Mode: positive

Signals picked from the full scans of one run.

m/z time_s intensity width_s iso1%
212.088 31 3.5e3 3 -
159.966 31 7.9e3 5 -
146.026 31 5.1e3 4 -
182.983 31 4.0e3 7 -
77.037 31 2.0e4 2 -
273.953 31 1.2e4 3 -
125.070 32 2.3e4 2 -
202.037 32 7.0e3 3 -
277.100 32 7.2e3 2 -
258.942 32 6.0e3 2 -
161.011 32 8.3e3 2 -
196.985 32 5.5e3 2 -
515.142 32 3.8e3 1 -
113.035 33 1.7e4 1 -
361.183 33 1.6e4 2 16
186.112 33 1.3e4 1 -
484.115 33 1.0e4 1 -
324.058 33 8.6e3 2 -
327.065 33 5.7e3 2 -
303.201 33 5.4e3 2 -
346.036 33 5.0e3 2 -
517.260 33 3.7e3 2 -
247.051 33 7.6e3 2 -
174.148 33 6.1e3 2 -
136.024 33 2.0e4 3 -
309.049 33 1.7e4 2 8
119.019 33 1.5e4 2 -
173.012 33 8.4e3 2 -
154.036 33 7.8e3 3 -
316.987 33 6.9e3 3 -
154.988 33 6.7e3 10 -
167.509 33 6.5e3 3 -
183.006 33 6.4e3 2 -
211.035 33 5.0e3 3 -
180.545 33 4.6e3 3 -
249.046 33 4.5e3 4 -
354.940 33 4.4e3 3 -
424.989 33 4.3e3 2 -
178.985 33 3.8e3 2 -
343.019 33 3.7e3 2 -
293.072 33 3.7e3 2 -
230.001 33 3.6e3 2 -
346.997 34 2.4e4 3 -
297.014 34 1.5e4 2 -
252.988 34 1.0e4 2 -
393.001 34 8.3e3 3 -
154.990 34 7.3e3 173 -
139.018 34 7.1e3 3 -
206.033 34 6.7e3 3 -
191.983 34 6.3e3 3 -
315.021 34 6.2e3 2 -
377.024 34 5.9e3 2 -
260.043 34 5.4e3 2 -
146.997 34 5.4e3 2 -
365.005 34 5.3e3 2 -
459.008 34 5.0e3 2 -
244.971 34 4.7e3 2 -
353.012 34 4.6e3 2 -
249.049 34 4.4e3 4 -
172.044 34 4.0e3 3 -
130.050 34 3.9e3 3 -
290.136 34 3.9e3 2 -
318.996 34 3.8e3 1 -
302.970 34 1.2e4 3 -
158.506 34 8.6e3 3 -
174.003 34 5.4e3 3 -
145.048 34 5.4e3 2 -
185.027 34 4.2e3 3 -
338.182 34 5.3e3 2 -
134.117 34 9.3e3 7 -
148.043 34 5.7e3 2 -
96.044 34 5.5e3 2 -
320.981 34 4.0e3 3 -
461.271 35 1.6e4 2 19
231.643 35 3.6e3 3 -
324.045 35 6.2e3 2 -
360.223 35 6.1e3 3 -
258.946 35 7.7e3 3 -
193.003 36 1.6e4 4 -
295.067 36 9.8e3 4 -
374.025 36 8.8e3 2 -
408.996 36 7.0e3 3 -
120.019 36 6.3e3 3 -
311.032 36 5.2e3 2 -
237.989 36 2.1e4 3 -
205.021 36 1.7e4 2 -
272.967 36 1.3e4 2 -
295.063 36 9.7e3 4 -
117.518 36 9.2e3 3 -
357.036 36 8.5e3 2 -
409.003 36 6.8e3 3 -
108.513 36 6.6e3 3 -
88.000 36 3.7e3 3 -
404.014 37 6.3e3 8 18
347.023 38 6.3e3 5 -
218.980 38 4.7e3 5 -
422.025 38 3.5e3 10 -
248.149 38 3.8e3 4 -
169.044 38 3.6e3 6 -
128.951 39 2.1e4 310 -
